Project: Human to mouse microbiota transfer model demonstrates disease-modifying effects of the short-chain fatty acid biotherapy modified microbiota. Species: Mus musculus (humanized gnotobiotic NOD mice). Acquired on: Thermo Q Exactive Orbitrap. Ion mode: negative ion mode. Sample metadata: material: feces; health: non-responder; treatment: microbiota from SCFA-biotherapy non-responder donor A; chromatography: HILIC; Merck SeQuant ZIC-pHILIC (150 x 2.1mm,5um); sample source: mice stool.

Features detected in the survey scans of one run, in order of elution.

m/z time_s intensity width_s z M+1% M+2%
266.0882 946 1.2e6 16 1 11 -
260.0887 946 8.9e5 35 - - -
369.1659 946 6.7e5 15 - - -
210.0518 946 4.9e5 11 - - -
90.9712 947 1.5e6 19 - - -
132.0665 948 3.0e6 15 - - -
365.1200 948 6.4e5 24 - - -
321.1307 948 6.3e5 28 - - -
200.0331 948 3.6e5 13 - - -
313.1403 948 2.2e6 26 1 16 -
223.0281 948 3.7e5 14 - - -
405.1146 949 3.3e6 17 1 17 6
272.0493 949 2.1e6 16 - - -
90.9712 949 1.3e6 17 - - -
154.0509 949 8.8e5 16 - - -
230.0668 949 7.7e5 18 - - -
345.1778 949 6.6e5 14 1 18 -
232.0458 949 6.5e5 15 - - -
404.1309 949 6.5e5 19 - - -
134.0471 949 6.0e5 19 - - -
221.0666 949 5.6e5 49 - - -
210.9919 950 1.6e6 15 1 7 -
233.0776 950 1.4e6 25 - - -
259.0821 950 1.3e6 17 - - -
468.1500 950 1.0e6 24 - - -
315.1312 950 8.2e5 17 - - -
579.1347 950 5.9e5 64 - - -
322.0775 950 5.8e5 23 - - -
196.0704 950 5.1e5 15 - - -
495.1691 950 4.1e5 26 - - -
365.0990 950 4.1e5 15 - - -
301.1042 950 3.9e5 25 - - -
431.1775 950 3.8e5 40 - - -
315.0709 951 6.5e5 17 - - -
296.0886 952 2.7e6 25 1 13 -
470.1490 952 5.9e5 17 - - -
300.0710 952 3.9e5 28 - - -
382.0923 952 3.9e5 21 - - -
446.1892 952 3.5e5 31 - - -
241.0024 953 6.1e5 15 - - -
